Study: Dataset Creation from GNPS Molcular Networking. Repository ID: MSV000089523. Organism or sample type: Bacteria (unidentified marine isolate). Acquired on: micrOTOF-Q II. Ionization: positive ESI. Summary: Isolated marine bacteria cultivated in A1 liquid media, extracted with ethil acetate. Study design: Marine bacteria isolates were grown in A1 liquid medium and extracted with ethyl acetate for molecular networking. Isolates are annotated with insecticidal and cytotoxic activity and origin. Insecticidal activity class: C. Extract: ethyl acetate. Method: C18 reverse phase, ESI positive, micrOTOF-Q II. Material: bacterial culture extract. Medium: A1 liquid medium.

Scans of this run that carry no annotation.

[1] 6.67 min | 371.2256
369.1418/1.000,
356.9403/0.200,
354.7878/0.300,
354.2191/0.600,
343.0800/1.000,
327.9483/0.175,
316.3430/0.425,
308.0429/0.750,
301.1001/0.800,
299.1136/0.675,
290.0887/0.375,
283.9350/0.575,
283.1899/0.950,
147.0889/0.950,
142.0614/0.350,
138.1052/0.650,
111.8827/0.800,
107.0444/1.000

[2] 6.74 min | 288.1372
286.1401/0.742,
284.0998/0.136,
272.1895/0.712,
270.7719/0.242,
263.1230/0.727,
261.0165/0.667,
260.2651/0.076,
258.9473/0.212,
170.0671/0.470,
157.1630/0.273,
146.8569/0.167,
132.0663/0.273,
131.0529/0.591,
130.0695/0.652,
124.0776/0.697,
120.0833/0.470,
115.0513/0.515,
112.0744/0.136,
103.0535/1.000,
96.0844/0.576,
91.0504/0.834

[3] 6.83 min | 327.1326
325.1398/0.448,
310.1503/0.448,
309.1465/1.000,
308.1278/0.642,
307.3235/0.239,
295.8547/0.149,
294.1058/0.537,
285.2846/0.463,
283.1893/0.269,
282.0800/0.298,
281.9723/0.179,
263.7882/0.328,
182.9412/0.313,
178.0506/0.507,
144.0759/0.642,
133.0658/0.507,
131.0582/0.716,
114.0284/0.478,
110.0969/0.597,
99.0199/0.134,
97.9291/0.403,
76.9415/0.194

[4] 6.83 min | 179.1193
163.0881/0.486,
151.1177/0.173,
146.0779/0.139,
136.0817/0.226,
135.0906/1.000,
134.0589/0.322,
124.0330/0.125,
122.0828/0.438,
121.0743/0.207,
120.0704/0.173,
118.0687/0.188,
117.0515/0.216,
111.9557/0.159,
109.0657/0.500,
108.0618/0.562,
107.0609/0.476,
103.0488/0.144,
102.0516/0.192,
95.0532/0.236,
94.0387/0.101,
92.0439/0.139,
91.0500/0.418

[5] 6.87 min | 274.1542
274.1554/1.000,
257.1280/0.010,
256.1503/0.020,
173.0697/0.010,
154.0567/0.010,
148.1014/0.018,
147.0910/0.112,
146.0725/0.013,
145.0729/0.017,
143.0748/0.015,
132.0681/0.071,
131.0630/0.061,
121.0846/0.015,
120.0829/0.039,
119.0434/0.011,
117.0778/0.027,
115.0502/0.024,
108.0825/0.013,
105.0586/0.025,
103.0453/0.020,
100.0707/0.069,
97.0285/0.015

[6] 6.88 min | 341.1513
341.1547/1.000,
339.2793/0.023,
339.1228/0.042,
325.1465/0.020,
324.1550/0.039,
323.1399/0.036,
306.1360/0.041,
297.0533/0.031,
294.1188/0.023,
269.0638/0.024,
268.1746/0.025,
257.8552/0.025,
256.1010/0.028,
147.1187/0.042,
132.0732/0.036,
130.1043/0.029,
124.1065/0.021,
119.0806/0.020,
118.0595/0.028,
107.0734/0.031,
104.0428/0.029,
56.0228/0.019

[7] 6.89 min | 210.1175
152.0819/0.069,
151.0765/0.914,
136.0499/0.157,
123.0793/0.045,
120.0512/0.050,
119.0469/0.930,
108.0588/0.112,
107.0485/0.238,
105.0694/0.041,
95.0458/0.156,
92.0515/0.112,
91.0515/1.000

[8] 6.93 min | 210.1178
152.0784/0.065,
151.0750/0.816,
136.0507/0.067,
120.0527/0.063,
119.0479/0.558,
108.0607/0.049,
107.0482/0.246,
95.0459/0.138,
92.0543/0.102,
91.0505/1.000

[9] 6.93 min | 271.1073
269.0920/0.100,
257.0640/0.133,
256.0974/0.165,
255.1382/0.112,
253.1190/0.103,
206.0771/0.159,
151.0751/0.201,
148.0941/0.322,
147.0902/0.705,
145.0699/0.153,
140.0693/0.174,
132.0707/0.493,
131.0543/0.327,
129.1111/0.156,
125.0216/0.487,
120.0793/0.239,
108.0892/0.121,
105.0787/0.124,
98.0333/0.395,
97.0248/1.000,
96.0504/0.106,
93.0522/0.339

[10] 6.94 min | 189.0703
180.9493/0.043,
144.0816/0.144,
132.0418/0.148,
131.0496/0.157,
130.0641/0.262,
129.0435/0.289,
128.0500/0.098,
119.0589/0.266,
118.9017/0.059,
118.0691/0.151,
117.0510/0.197,
116.0476/1.000,
115.0743/0.056,
114.0340/0.466,
106.0767/0.207,
105.0529/0.141,
104.0457/0.164,
93.0241/0.075,
92.0585/0.111,
90.0503/0.069,
89.0338/0.538

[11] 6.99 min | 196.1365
178.1527/0.052,
148.0888/0.041,
144.0807/0.054,
122.0579/1.000,
109.0500/0.127,
106.0718/0.061,
94.0618/0.842,
93.0511/0.260

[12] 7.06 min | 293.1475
293.1517/1.000,
291.1328/0.042,
290.1010/0.053,
275.1252/0.048,
273.2133/0.047,
273.1163/0.012,
269.1386/0.035,
262.1111/0.020,
261.0910/0.047,
259.1057/0.018,
147.0837/0.046,
137.0875/0.055,
132.0646/0.162,
130.0670/0.062,
116.0533/0.054,
110.0495/0.030

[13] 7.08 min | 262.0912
259.8876/0.142,
219.1133/0.165,
215.1272/0.291,
194.0484/0.181,
187.1229/0.307,
182.0858/0.275,
174.1051/0.268,
170.0989/0.275,
148.0991/0.614,
147.0948/0.968,
141.1014/0.394,
132.0611/0.614,
131.0604/0.504,
130.0618/0.275,
129.0625/0.315,
120.0761/1.000,
119.0454/0.362,
107.0392/0.260,
99.0736/0.275,
93.0503/0.378

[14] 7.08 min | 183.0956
183.0932/0.103,
141.0569/0.047,
140.0489/0.069,
116.0566/0.128,
115.0539/1.000

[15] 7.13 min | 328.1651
328.1666/1.000,
326.1774/0.054,
325.9796/0.105,
312.0874/0.046,
309.2128/0.090,
308.1378/0.126,
303.1176/0.134,
293.1521/0.108,
286.1760/0.103,
282.2599/0.075,
273.0915/0.087,
269.1235/0.051,
253.1480/0.062,
220.9276/0.021,
139.1175/0.093,
130.9258/0.041,
130.1155/0.033,
118.0648/0.098,
111.0668/0.100,
110.0807/0.057,
92.8653/0.036

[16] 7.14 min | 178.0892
160.0757/0.249,
145.0873/0.116,
137.0787/0.107,
136.0961/0.111,
132.0628/0.372,
130.0626/0.338,
122.0540/0.256,
121.0605/0.184,
120.0829/0.206,
118.0660/0.358,
117.0599/0.581,
116.0497/0.093,
115.0548/1.000,
113.0597/0.088,
108.1088/0.111,
106.0628/0.571,
105.0657/0.102,
104.0501/0.479,
103.0550/0.190,
92.0487/0.143,
91.0486/0.317,
90.0356/0.179

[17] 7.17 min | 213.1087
195.0958/0.052,
141.0566/0.044,
140.0491/0.178,
116.0551/0.109,
115.0541/1.000

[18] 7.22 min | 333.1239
331.1886/0.147,
330.9850/0.078,
317.7554/0.088,
316.0396/0.167,
315.1503/0.118,
313.6884/0.074,
282.9356/0.201,
274.0901/0.181,
258.1042/0.172,
254.9466/0.147,
169.1062/0.181,
146.0533/0.260,
130.0619/1.000,
119.0688/0.348,
116.0526/0.142,
108.1363/0.103,
107.1085/0.118,
98.8982/0.118

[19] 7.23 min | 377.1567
375.1813/0.424,
361.1459/0.525,
360.1524/0.814,
359.1594/0.492,
358.1469/0.542,
346.1405/0.830,
345.1393/0.525,
314.1734/0.407,
313.1196/0.932,
290.1321/1.000,
287.9810/0.881,
284.1352/0.610,
268.8958/0.271,
224.7457/0.136,
188.0989/0.509,
134.0646/0.779

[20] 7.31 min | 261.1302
261.1267/0.973,
157.0508/0.203,
155.0691/0.215,
127.0443/0.188,
120.0794/1.000,
114.0545/0.121,
106.0584/0.109,
103.0519/0.977,
97.0344/0.195,
88.0537/0.086,
86.0566/0.238

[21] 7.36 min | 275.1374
273.1595/0.673,
273.0997/0.345,
264.0459/0.465,
260.1940/0.328,
258.1035/0.604,
256.0890/0.793,
230.0904/0.828,
184.0728/0.241,
147.0948/0.673,
129.0712/0.655,
128.0507/0.483,
127.0492/0.655,
119.0438/0.604,
118.0737/1.000,
111.0646/0.897,
108.0381/0.742,
97.0345/0.724,
93.0522/0.983

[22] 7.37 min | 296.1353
296.1383/0.518,
281.1205/0.061,
280.1115/0.261,
279.1137/1.000,
277.1331/0.061

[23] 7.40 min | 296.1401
296.1404/0.909,
294.1066/0.042,
280.1135/0.380,
279.1200/1.000,
278.1298/0.062,
267.1038/0.055,
266.1208/0.048,
265.1183/0.045,
253.1378/0.046,
252.1094/0.067,
240.1057/0.048,
207.1028/0.062,
189.0918/0.064,
147.0902/0.053,
144.0818/0.062,
130.0551/0.045,
108.0625/0.048,
107.0491/0.046,
104.0532/0.051,
96.0677/0.068,
94.0617/0.066,
91.0516/0.080

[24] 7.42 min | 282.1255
282.1284/0.136,
280.1541/0.132,
268.2795/0.053,
267.1138/0.090,
266.0993/0.069,
265.1192/0.128,
264.1727/0.077,
264.0853/0.090,
263.0934/0.511,
262.0847/1.000,
226.0092/0.083,
156.0668/0.092,
145.0665/0.116,
144.0720/0.120,
138.0338/0.059,
136.0493/0.055,
121.0309/0.110,
119.0574/0.065,
118.0646/0.071,
110.0749/0.083,
107.0521/0.071,
91.0562/0.110

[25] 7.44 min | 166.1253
145.1449/0.053,
135.0963/0.404,
134.0862/0.394,
125.0806/0.606,
123.0611/0.319,
122.0587/0.362,
119.0527/0.096,
117.8881/0.138,
117.0562/0.511,
116.0485/0.458,
109.9543/0.266,
109.0480/0.776,
107.0807/0.372,
106.0653/0.362,
105.0652/1.000,
96.0427/0.362,
95.0886/0.468

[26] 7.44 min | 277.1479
275.1349/1.000,
274.7845/0.040,
263.1159/0.101,
258.1137/0.090,
252.8876/0.040,
185.0996/0.049,
159.1005/0.116,
154.0372/0.098,
147.1133/0.118,
146.0580/0.118,
137.0618/0.118,
136.0741/0.066,
130.0282/0.107,
128.0435/0.121,
108.0429/0.113,
102.0431/0.263

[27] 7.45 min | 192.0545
163.0498/0.082,
162.0667/0.081,
148.0254/0.098,
145.0785/0.081,
140.0686/0.072,
132.0519/0.070,
123.0938/0.161,
121.0637/0.133,
120.0528/0.096,
118.0725/0.095,
117.0670/0.271,
116.0497/1.000,
115.0520/0.075,
112.0377/0.084,
109.0797/0.081,
105.0666/0.128,
103.0450/0.065,
101.0469/0.060,
92.0449/0.179,
91.0512/0.088,
90.0379/0.098,
89.0350/0.296

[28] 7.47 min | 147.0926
117.0604/0.706,
106.0556/1.000,
104.6039/0.196,
53.6589/0.196

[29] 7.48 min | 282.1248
280.1328/0.118,
264.1021/0.049,
263.0947/0.127,
262.0868/0.110,
169.1048/0.048,
147.0906/0.809,
145.0700/0.085,
132.0620/0.366,
131.0515/0.070,
130.0631/0.043,
121.0576/0.042,
120.0794/0.072,
118.0651/0.044,
106.0668/0.077,
96.0395/1.000,
91.0491/0.041

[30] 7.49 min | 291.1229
291.1202/1.000,
289.1122/0.100,
279.0266/0.021,
276.0961/0.059,
275.1669/0.155,
273.1545/0.055,
272.0670/0.045,
271.1508/0.062,
267.2593/0.016,
169.0741/0.083,
147.1063/0.011,
136.0383/0.066,
131.1192/0.010,
131.0429/0.052,
123.0522/0.157,
115.0555/0.044,
110.0581/0.055,
105.1416/0.018,
97.9634/0.031,
96.0621/0.018,
95.0547/0.172

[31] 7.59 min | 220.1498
136.0965/0.103,
135.0910/1.000,
125.0677/0.071,
108.0636/0.044,
107.0618/0.323,
98.0569/0.091

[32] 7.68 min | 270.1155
270.1149/1.000,
268.1317/0.140,
255.0663/0.062,
228.1129/0.045,
181.9918/0.056,
158.0924/0.064,
153.1065/0.060,
136.0582/0.045,
131.0676/0.115,
130.0654/0.435,
129.0696/0.067,
124.0963/0.052,
123.0674/0.154,
120.0504/0.056,
118.1093/0.059,
115.0546/0.116,
112.0691/0.049,
105.0383/0.060,
104.0559/0.055,
103.0506/0.053,
95.0605/0.062,
94.0614/0.110

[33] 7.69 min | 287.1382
287.1425/1.000,
285.0796/0.270,
272.1042/0.092,
270.8773/0.057,
270.1449/0.121,
269.1097/0.054,
268.1095/0.114,
267.0757/0.117,
259.1089/0.127,
148.0961/0.111,
147.0894/0.371,
141.1043/0.098,
135.0978/0.146,
134.8861/0.060,
134.0644/0.175,
133.0151/0.054,
124.1047/0.124,
120.0795/0.079,
107.0498/0.146,
106.0576/0.073,
104.0521/0.092,
91.0677/0.140

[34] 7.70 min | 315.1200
313.1491/0.363,
298.1296/0.320,
297.0661/0.088,
295.0677/0.086,
292.1509/0.122,
284.1105/0.480,
283.1072/1.000,
274.9364/0.122,
267.1518/0.083,
266.1382/0.135,
212.0738/0.113,
147.1023/0.106,
142.0939/0.117,
137.0782/0.097,
135.0935/0.086,
126.9857/0.095,
121.0588/0.113,
120.0864/0.155,
111.0391/0.097,
107.0707/0.090,
99.0436/0.081,
96.0796/0.128

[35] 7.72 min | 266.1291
266.1285/1.000,
264.1033/0.047,
255.1299/0.020,
182.0814/0.029,
181.0729/0.038,
156.0885/0.028,
155.0695/0.065,
154.0689/0.182,
146.0582/0.018,
145.0721/0.028,
133.0764/0.022,
130.0741/0.030,
128.0675/0.018,
127.0531/0.018,
126.0441/0.022,
122.0573/0.020,
121.0975/0.017,
119.0653/0.021,
116.0547/0.029,
107.0572/0.020,
103.0523/0.075,
98.0591/0.144

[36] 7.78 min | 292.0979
290.1096/0.923,
289.9274/0.231,
285.0982/0.244,
278.0880/0.487,
277.1276/0.487,
274.0949/1.000,
273.8556/0.179,
273.0752/0.526,
272.0847/0.282,
263.0803/0.513,
255.0376/0.179,
249.0950/0.308,
224.1083/0.436,
161.8543/0.179,
144.0775/0.667,
132.0697/0.705,
122.0478/0.333,
121.0206/0.616,
116.0628/0.500,
104.0408/0.513,
103.0639/0.462,
94.0638/0.244

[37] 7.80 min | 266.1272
266.1293/1.000,
208.0487/0.063,
154.0762/0.114,
141.0712/0.089,
140.0353/0.074,
136.0584/0.088,
131.0722/0.065,
130.0622/0.121,
127.0515/0.097,
124.0826/0.089,
123.0810/0.143,
119.0473/0.089,
115.0640/0.093,
109.0490/0.153,
107.0482/0.091,
106.0898/0.076,
104.0595/0.099,
103.0504/0.071,
101.0612/0.093,
98.0613/0.140,
90.0258/0.082,
89.0479/0.082

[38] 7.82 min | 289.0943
289.0983/1.000,
287.1454/0.024,
273.1438/0.020,
271.0953/0.017,
270.0946/0.017,
173.1242/0.015,
165.1028/0.020,
147.0920/0.018,
141.0490/0.032,
140.0504/0.032,
133.0808/0.015,
130.0703/0.017,
110.0399/0.020,
108.0507/0.022,
107.0532/0.021,
106.0393/0.015,
102.0786/0.022,
99.0405/0.017,
98.0527/0.017,
95.0499/0.026,
93.0590/0.017,
58.8884/0.015

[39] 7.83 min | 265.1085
263.0969/0.922,
246.8625/0.070,
217.7893/0.094,
155.0623/0.422,
154.0682/0.484,
144.0921/0.289,
137.0578/0.273,
136.0512/0.242,
131.0664/0.351,
130.0640/1.000,
123.0734/0.539,
121.0341/0.234,
119.0338/0.359,
117.0630/0.351,
115.0480/0.453,
110.0777/0.344,
108.0539/0.406,
106.0622/0.234,
103.0512/0.375,
102.0345/0.203,
99.0054/0.711,
93.0499/0.375

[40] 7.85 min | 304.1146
302.1692/1.000,
289.0860/0.417,
287.0955/0.393,
285.1029/0.270,
273.1008/0.528,
272.0917/0.908,
271.7835/0.153,
271.1336/0.160,
271.0107/0.104,
257.0614/0.282,
255.1128/0.135,
199.9491/0.215,
177.0689/0.080,
129.0770/0.270,
128.0593/0.356,
125.0707/0.295,
109.0416/0.613,
105.0352/0.239

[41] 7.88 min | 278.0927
278.0913/1.000,
276.1180/0.153,
264.1048/0.031,
262.1266/0.060,
261.1136/0.060,
259.1581/0.053,
234.0814/0.039,
176.0322/0.027,
169.9594/0.015,
146.0835/0.042,
132.0988/0.035,
130.0592/0.041,
120.1086/0.036,
119.0528/0.049,
118.0565/0.038,
117.0816/0.029,
116.0759/0.038,
115.0515/0.102,
107.0635/0.046,
96.0443/0.035,
91.0490/0.034

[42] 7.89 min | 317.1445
317.1472/1.000,
315.1467/0.147,
302.9734/0.084,
302.0958/0.062,
301.9787/0.056,
300.9677/0.118,
300.2354/0.098,
300.1200/0.064,
299.1237/0.145,
298.1367/0.072,
297.1161/0.167,
284.0817/0.141,
272.1223/0.074,
258.1298/0.082,
255.0916/0.114,
155.0672/0.088,
147.0896/0.084,
135.0429/0.074,
131.0402/0.054,
120.0508/0.058,
96.0606/0.092,
93.0508/0.064

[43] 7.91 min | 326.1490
326.1501/0.590,
324.1706/0.125,
312.1030/0.059,
310.1218/0.097,
309.1605/0.093,
284.1427/0.063,
283.1774/0.060,
282.1742/0.117,
268.1477/0.124,
267.1302/0.145,
266.1237/1.000,
249.1022/0.162,
221.0993/0.059,
182.1167/0.058,
136.0728/0.060,
113.0446/0.068,
111.0745/0.066,
108.0543/0.084,
107.0575/0.058,
101.0734/0.080,
100.0804/0.083,
94.0589/0.062

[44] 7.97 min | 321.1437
321.1422/0.233,
319.1489/0.066,
279.0397/0.041,
277.1249/0.046,
264.0805/0.043,
148.0933/0.112,
147.0897/1.000,
145.1034/0.042,
132.0723/0.099,
94.0609/0.042

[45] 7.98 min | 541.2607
541.2628/1.000,
539.3091/0.014,
538.1316/0.011,
534.6219/0.011,
500.2060/0.014,
496.2368/0.009,
480.3990/0.011,
476.3852/0.011,
370.1723/0.010,
364.0677/0.013,
362.1827/0.011,
322.0636/0.013,
321.1391/0.029,
286.1527/0.020,
282.1061/0.014,
280.1184/0.010,
278.0945/0.016,
277.1833/0.011,
274.1096/0.014,
251.0828/0.011,
144.0937/0.012,
136.0547/0.009

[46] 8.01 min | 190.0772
176.0403/0.062,
175.0509/0.252,
163.0630/0.069,
151.0359/0.047,
134.0337/0.198,
133.0315/0.118,
131.0366/0.090,
121.0364/0.117,
120.0439/0.064,
106.0300/0.071,
105.0350/0.157,
104.0197/0.161,
103.0140/1.000

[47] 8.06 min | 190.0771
190.0752/0.082,
175.0484/0.249,
163.0618/0.040,
151.0436/0.053,
146.0362/0.055,
134.0348/0.210,
133.0247/0.130,
131.0378/0.092,
121.0357/0.106,
120.0529/0.040,
118.0397/0.049,
107.0282/0.047,
106.0400/0.104,
105.0330/0.078,
104.0172/0.171,
103.0143/1.000

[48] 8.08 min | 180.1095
137.0792/0.152,
133.0779/0.189,
129.0410/0.244,
127.0063/0.097,
122.0673/0.383,
121.9926/0.207,
121.0665/1.000,
120.9615/0.069,
118.0585/0.212,
117.0555/0.129,
108.0951/0.198,
107.0777/0.189,
106.0603/0.267,
105.0486/0.180,
104.0541/0.396,
103.0524/0.332,
102.0456/0.147,
93.0747/0.161,
92.0419/0.152,
91.0476/0.069

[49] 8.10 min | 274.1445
257.1405/0.268,
256.1391/1.000,
240.1114/0.133,
158.0648/0.056,
157.0548/0.048,
150.0816/0.060,
146.0578/0.049,
142.0673/0.042,
131.0661/0.052,
129.0759/0.052,
117.0735/0.069,
108.0560/0.068,
99.9834/0.046,
91.0452/0.053

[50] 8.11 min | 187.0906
187.0936/0.143,
175.0561/0.071,
163.0708/0.080,
148.0470/0.080,
145.0494/0.151,
132.0779/0.097,
131.0427/0.080,
130.0372/0.128,
128.0531/0.105,
121.0451/0.267,
120.0680/0.137,
118.0634/0.177,
117.0461/0.086,
116.0514/0.263,
115.0616/0.111,
114.0946/0.094,
106.0187/0.162,
105.0509/0.113,
104.0180/0.204,
103.0160/1.000,
90.0298/0.095,
89.1121/0.080

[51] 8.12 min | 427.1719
425.1993/0.391,
411.0798/0.598,
409.1829/0.506,
408.1974/0.655,
394.1510/0.563,
377.2455/0.437,
355.2079/0.379,
333.0599/0.506,
325.0479/0.333,
312.1921/0.218,
306.1864/0.471,
305.0470/0.149,
295.1043/0.161,
293.7598/0.126,
282.2864/0.195,
269.1148/0.517,
268.0979/1.000,
162.0506/0.540,
136.0622/0.827,
123.0696/0.563,
118.0602/0.471,
98.0930/0.345

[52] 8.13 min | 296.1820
294.1213/0.500,
287.0694/0.843,
280.1355/0.843,
279.2373/0.547,
278.1749/0.531,
278.0641/0.984,
270.1203/0.593,
260.1567/1.000,
225.0423/0.734,
170.0802/0.640,
143.0712/0.812,
135.0695/0.531,
131.0542/0.484,
127.0463/0.656,
122.0584/0.593,
120.0624/0.672,
118.0712/0.703,
109.0673/0.547,
108.0294/0.625,
106.0646/0.781,
104.0431/0.516,
101.0042/0.500

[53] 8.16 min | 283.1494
281.2204/0.275,
281.1373/0.620,
269.1500/0.285,
267.1150/0.290,
251.1841/0.205,
187.0908/0.175,
169.0682/0.215,
167.0766/0.225,
149.1086/0.170,
147.0893/1.000,
137.0594/0.470,
135.0976/0.200,
132.0686/0.195,
131.0686/0.240,
130.0682/0.315,
119.0506/0.295,
104.0419/0.225,
98.0534/0.305,
96.0351/0.255,
94.0320/0.235,
92.0432/0.265,
91.0507/0.875

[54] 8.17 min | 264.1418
262.0808/0.903,
261.1017/0.326,
206.0542/0.294,
175.0441/0.609,
165.0725/0.565,
149.1098/0.435,
143.0687/0.739,
136.0962/0.163,
136.0220/0.272,
133.0690/0.533,
132.0758/0.381,
130.0594/0.196,
120.0715/0.424,
118.0354/0.370,
115.0432/0.348,
113.0381/0.565,
110.0681/1.000,
108.0661/0.478,
107.0592/0.381,
106.0791/0.522,
103.0558/0.979,
91.0402/0.174

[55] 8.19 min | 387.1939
387.1917/0.803,
385.1803/0.103,
384.1745/0.050,
370.2112/0.374,
369.1903/1.000,
368.2846/0.057,
354.1844/0.090,
341.9984/0.050,
321.1280/0.053,
320.1544/0.050,
289.1038/0.053,
273.1020/0.068,
271.0852/0.049,
148.0938/0.053,
137.0572/0.069,
136.0606/0.542,
123.0772/0.235,
122.0706/0.198,
119.0443/0.079,
115.0478/0.052,
97.0641/0.058,
91.0517/0.062

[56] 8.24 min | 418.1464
418.1408/0.773,
416.2152/0.152,
390.0523/0.087,
384.1444/0.105,
359.1443/0.099,
331.1227/0.141,
305.1147/0.101,
304.9629/0.119,
303.1281/0.094,
302.1096/1.000,
281.0760/0.076,
272.1391/0.081,
270.0845/0.170,
219.9513/0.078,
176.0850/0.182,
175.0435/0.083,
143.0548/0.085,
138.1200/0.087,
137.0698/0.096,
131.0415/0.083,
124.1356/0.099,
122.0700/0.108

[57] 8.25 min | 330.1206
328.2089/0.458,
313.1014/0.458,
312.9388/0.253,
302.1513/0.397,
296.2324/0.554,
288.1227/0.506,
285.0929/1.000,
284.0830/0.446,
270.0738/0.265,
169.0737/0.289,
162.1251/0.362,
157.9719/0.193,
116.0398/0.626,
113.0693/0.422,
94.0639/0.301

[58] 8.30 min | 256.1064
256.1069/1.000,
254.1104/0.106,
147.0907/0.145,
143.1612/0.017,
136.0110/0.064,
132.0675/0.079,
130.0608/0.066,
121.9429/0.042,
115.0515/0.084,
111.0398/0.073,
107.0426/0.099,
103.9778/0.048,
95.0582/0.035,
93.0680/0.061

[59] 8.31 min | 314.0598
312.3709/0.256,
312.2486/0.372,
312.1494/0.546,
299.9673/0.558,
299.1428/0.593,
297.0764/1.000,
296.1281/0.442,
295.0458/0.395,
284.1857/0.349,
283.1107/0.198,
282.0917/0.337,
269.0776/0.454,
268.0871/0.395,
255.0632/0.558,
253.1184/0.302,
224.2334/0.488,
174.1107/0.395,
149.0512/0.198,
147.0884/0.802,
131.0559/0.593,
121.0721/0.465,
105.0737/0.454

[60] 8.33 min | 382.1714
380.1670/0.533,
367.1769/0.138,
366.1371/0.166,
365.0842/0.132,
348.1392/0.159,
337.1660/0.156,
310.1665/0.156,
297.0943/0.170,
296.1108/0.142,
289.1034/0.260,
159.0670/0.215,
158.0531/0.426,
151.0483/0.142,
149.0523/0.142,
146.0559/0.173,
136.1233/0.190,
131.0645/0.180,
130.0665/1.000,
129.0600/0.156,
124.0727/0.173,
108.0222/0.128,
105.0725/0.145

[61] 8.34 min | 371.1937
371.1938/1.000,
369.3041/0.019,
369.1850/0.049,
355.3297/0.018,
354.1573/0.023,
353.1720/0.023,
351.1360/0.021,
342.1881/0.021,
341.1427/0.030,
336.0603/0.024,
330.1647/0.021,
325.1210/0.026,
285.1138/0.065,
283.1418/0.016,
281.0944/0.019,
265.0760/0.030,
261.1341/0.019,
122.1046/0.022,
121.0661/0.023,
118.0631/0.039,
110.0689/0.023,
91.0579/0.023

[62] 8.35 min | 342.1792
342.1798/1.000,
340.1690/0.087,
326.1332/0.064,
325.1085/0.055,
323.2381/0.051,
296.0939/0.051,
284.0752/0.042,
283.6981/0.066,
278.0895/0.048,
277.1185/0.045,
262.1946/0.081,
259.1247/0.049,
151.1194/0.059,
134.0912/0.045,
133.0449/0.050,
131.0633/0.046,
129.0656/0.047,
123.0727/0.048,
121.0709/0.049,
108.0345/0.049,
95.0558/0.065,
91.0496/0.058

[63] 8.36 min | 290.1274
275.0824/0.353,
271.1770/0.300,
271.0721/0.233,
262.1451/0.253,
255.1034/0.193,
249.1573/0.247,
232.0640/0.293,
169.0805/0.247,
147.0844/0.227,
132.0487/0.287,
126.0719/0.280,
125.0699/1.000,
123.0597/0.387,
122.0586/0.867,
121.0450/0.493,
118.0656/0.367,
115.0500/0.933,
110.0544/0.400,
109.0713/0.187,
105.0707/0.327,
104.0548/0.320,
92.0458/0.227
